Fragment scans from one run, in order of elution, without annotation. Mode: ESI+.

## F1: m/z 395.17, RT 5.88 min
peak	Ion m/z	Rel. Int.
1	109.0648	206
2	119.0857	195
3	121.0648	200
4	157.1015	250
5	171.1169	236
6	173.0966	225
7	187.1123	197
8	197.1329	215
9	199.1122	240
10	211.1122	203
11	213.1279	197
12	215.1068	224
13	225.1283	238
14	227.1079	238
15	229.1223	285
16	243.1380	339
17	253.1231	247
18	257.1174	355
19	267.1376	203
20	271.1328	406
21	285.1120	202
22	285.1486	337
23	289.1433	284
24	299.1280	339
25	303.1586	259
26	313.1428	379
27	317.1388	426
28	331.1538	588
29	335.1497	228
30	341.1389	213
31	345.1360	236
32	349.1657	347
33	359.1491	474
34	363.1482	253
35	377.1599	645
36	395.1698	1000

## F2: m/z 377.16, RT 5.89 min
peak	Ion m/z	Rel. Int.
1	145.1013	103
2	157.1015	135
3	159.0805	92
4	159.1174	99
5	161.0957	102
6	173.0954	97
7	183.1171	139
8	195.1168	102
9	197.1336	109
10	211.1124	142
11	225.1275	143
12	227.1072	106
13	229.1230	125
14	239.1074	107
15	239.1434	109
16	241.1234	97
17	243.1384	95
18	253.1227	140
19	255.1386	103
20	257.1179	147
21	257.1534	104
22	267.1380	162
23	271.1329	192
24	281.1169	101
25	285.1487	202
26	295.1328	114
27	299.1287	164
28	313.1435	265
29	313.1798	112
30	317.1391	128
31	331.1542	248
32	341.1418	127
33	341.1724	110
34	359.1496	366
35	359.1880	123
36	377.1592	1000

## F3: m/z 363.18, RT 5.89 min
peak	Ion m/z	Rel. Int.
1	105.0699	289
2	107.0856	243
3	119.0854	241
4	143.0857	237
5	145.1014	250
6	157.1014	361
7	159.1171	285
8	171.1170	315
9	187.1120	246
10	197.1325	379
11	199.1122	298
12	211.1122	328
13	215.1068	291
14	225.1281	326
15	229.1222	376
16	239.1075	277
17	239.1440	273
18	243.1380	341
19	257.1169	247
20	257.1536	354
21	267.1382	281
22	271.1330	346
23	271.1679	301
24	281.1532	289
25	285.1128	336
26	285.1488	403
27	299.1277	462
28	299.1641	634
29	303.1236	271
30	317.1384	562
31	317.1750	505
32	327.1224	241
33	327.1593	401
34	345.1341	501
35	345.1709	806
36	363.1814	1000

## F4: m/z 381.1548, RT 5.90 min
peak	Ion m/z	Rel. Int.
1	107.0857	99
2	109.0648	97
3	157.1014	114
4	171.1167	102
5	173.0962	108
6	177.0913	95
7	187.1120	125
8	201.0908	101
9	211.1124	121
10	215.1066	141
11	217.1220	101
12	229.1222	157
13	243.1011	123
14	243.1379	153
15	257.1180	139
16	257.1538	116
17	271.1323	131
18	275.1270	129
19	285.1117	116
20	289.1432	124
21	299.1269	140
22	299.1632	154
23	303.1219	203
24	303.1579	106
25	317.1379	231
26	317.1738	137
27	321.1336	111
28	327.1587	97
29	331.1178	125
30	335.1481	159
31	345.1324	166
32	345.1702	192
33	349.1309	100
34	363.1434	257
35	363.1815	158
36	381.1523	1000

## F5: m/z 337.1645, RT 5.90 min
peak	Ion m/z	Rel. Int.
1	107.0855	225
2	119.0856	238
3	133.1013	200
4	135.0803	207
5	145.1013	292
6	157.1013	283
7	159.0810	214
8	159.1171	258
9	161.0964	195
10	171.1167	310
11	173.0963	254
12	175.1121	207
13	185.1327	295
14	187.1120	282
15	189.0903	253
16	199.1122	216
17	203.1068	269
18	213.1276	323
19	217.1220	347
20	227.1426	281
21	231.1007	210
22	231.1380	367
23	241.1228	248
24	245.1165	295
25	245.1537	323
26	255.1388	296
27	259.1331	306
28	273.1131	218
29	273.1486	565
30	277.1434	292
31	291.1228	252
32	291.1592	286
33	301.1432	427
34	319.1171	254
35	319.1554	542
36	337.1658	1000

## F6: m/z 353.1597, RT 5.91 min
peak	Ion m/z	Rel. Int.
1	107.0857	263
2	119.0858	280
3	133.1014	274
4	145.1015	274
5	157.1013	271
6	159.0806	259
7	159.1170	460
8	171.1167	275
9	173.0965	421
10	175.1123	300
11	177.0912	260
12	187.1120	453
13	191.1068	275
14	201.0908	309
15	201.1276	294
16	203.1070	299
17	215.1073	532
18	219.1022	252
19	229.1227	587
20	233.1178	344
21	243.1381	434
22	247.1329	389
23	257.1176	391
24	261.1103	263
25	261.1488	276
26	271.1330	414
27	275.1283	490
28	289.1436	744
29	293.1389	302
30	303.1230	267
31	307.1543	427
32	317.1387	612
33	317.1754	253
34	321.1348	291
35	335.1489	789
36	353.1591	1000

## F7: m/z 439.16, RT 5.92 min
peak	Ion m/z	Rel. Int.
1	81.0702	641
2	93.0701	863
3	95.0493	623
4	107.0855	966
5	109.0647	756
6	119.0858	605
7	145.1013	684
8	147.0807	776
9	159.1171	609
10	163.0759	677
11	187.1119	627
12	199.1120	793
13	215.1079	697
14	227.1068	628
15	241.1229	699
16	245.1170	668
17	255.1014	650
18	255.1376	604
19	257.1166	748
20	269.1200	839
21	269.1495	660
22	279.1368	613
23	283.0962	640
24	283.1318	816
25	297.1476	740
26	315.1223	606
27	329.1383	865
28	343.1178	667
29	343.1553	1000
30	357.1719	842
31	361.1260	720
32	361.1663	632
33	375.1434	634
34	375.1845	849
35	403.1768	634
36	421.1953	858

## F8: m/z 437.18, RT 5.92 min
peak	Ion m/z	Rel. Int.
1	93.0697	502
2	105.0698	459
3	107.0855	504
4	109.0652	564
5	135.0805	427
6	145.1013	438
7	157.1020	445
8	159.0807	422
9	159.1174	432
10	161.0963	426
11	183.1169	516
12	185.0966	439
13	189.0911	475
14	197.0966	425
15	211.1135	457
16	215.1074	524
17	227.1066	500
18	239.1073	458
19	253.1225	525
20	271.1327	531
21	285.1486	443
22	295.1324	491
23	297.1492	462
24	299.1272	558
25	313.1437	686
26	327.1222	437
27	327.1598	512
28	341.1390	591
29	355.1547	583
30	359.1502	558
31	373.1672	837
32	377.1625	541
33	387.1469	489
34	391.1757	530
35	401.1553	651
36	419.1713	1000

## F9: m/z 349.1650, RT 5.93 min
peak	Ion m/z	Rel. Int.
1	107.0857	178
2	119.0856	176
3	133.1014	152
4	136.0760	325
5	143.0855	147
6	157.1015	257
7	159.1172	205
8	169.1013	170
9	171.1170	209
10	173.0963	165
11	187.1120	191
12	196.0243	154
13	197.1327	209
14	199.1127	165
15	201.0908	174
16	201.1275	172
17	211.1124	150
18	215.1068	173
19	215.1427	140
20	225.1274	171
21	229.1225	210
22	239.1434	162
23	243.1379	322
24	257.1171	183
25	257.1537	298
26	267.1382	152
27	271.1330	238
28	285.1485	467
29	289.1444	224
30	303.1228	200
31	303.1589	415
32	313.1432	355
33	331.1167	179
34	331.1540	506
35	331.1909	147
36	349.1653	1000

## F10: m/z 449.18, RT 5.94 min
peak	Ion m/z	Rel. Int.
1	89.0599	107
2	95.0492	112
3	105.0701	105
4	107.0858	105
5	109.0650	126
6	135.0805	94
7	149.0965	94
8	157.1014	137
9	173.0965	108
10	175.1123	93
11	189.0913	93
12	195.1172	91
13	209.1334	118
14	215.1069	100
15	237.1285	135
16	241.1221	111
17	253.1232	97
18	265.1227	92
19	279.1381	102
20	283.1326	111
21	293.1166	108
22	311.1274	122
23	325.1434	147
24	339.1595	100
25	343.1544	117
26	353.1402	105
27	357.1718	111
28	367.1535	127
29	385.1653	182
30	389.1619	91
31	403.1781	124
32	413.1595	103
33	413.2008	96
34	431.1670	231
35	447.3470	109
36	449.1844	1000

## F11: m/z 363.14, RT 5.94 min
peak	Ion m/z	Rel. Int.
1	119.0857	134
2	157.1014	136
3	171.1173	140
4	173.0960	129
5	183.1166	125
6	189.0912	138
7	197.1326	123
8	199.1118	140
9	201.0915	109
10	211.1120	154
11	215.1069	137
12	225.1283	127
13	229.1224	139
14	239.1077	130
15	239.1435	134
16	243.1011	109
17	243.1382	145
18	253.1221	136
19	257.1169	180
20	257.1536	143
21	267.1377	129
22	271.1334	172
23	281.1535	114
24	285.1127	113
25	285.1488	162
26	299.1279	159
27	299.1641	272
28	303.1236	125
29	303.1588	116
30	317.1394	260
31	317.1754	176
32	327.1229	131
33	327.1596	217
34	345.1347	298
35	345.1714	387
36	363.1430	1000

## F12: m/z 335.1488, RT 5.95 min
peak	Ion m/z	Rel. Int.
1	105.0700	135
2	107.0855	129
3	119.0853	151
4	131.0860	118
5	143.0857	125
6	145.1012	168
7	157.1015	165
8	159.1171	230
9	169.1009	125
10	171.1168	186
11	173.0960	149
12	175.1121	114
13	183.1168	124
14	185.1321	121
15	187.1120	184
16	197.1330	125
17	201.0919	121
18	201.1277	169
19	211.1128	154
20	215.1072	172
21	215.1434	110
22	225.1285	130
23	229.1221	236
24	243.1379	245
25	257.1159	189
26	257.1531	148
27	261.1492	110
28	271.1331	302
29	271.1691	202
30	275.1284	218
31	289.1436	332
32	299.1281	143
33	299.1643	159
34	317.1390	340
35	317.1752	257
36	335.1484	1000

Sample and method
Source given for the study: environmental samples
Acquired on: Q Exactive
This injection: method: C18 reverse phase, positive ESI, Q Exactive; extract: PPL solid-phase extraction, methanol elution; material: seawater dissolved organic matter; latitude and longitude as deposited: 34.85 N, 121.49 W
Project: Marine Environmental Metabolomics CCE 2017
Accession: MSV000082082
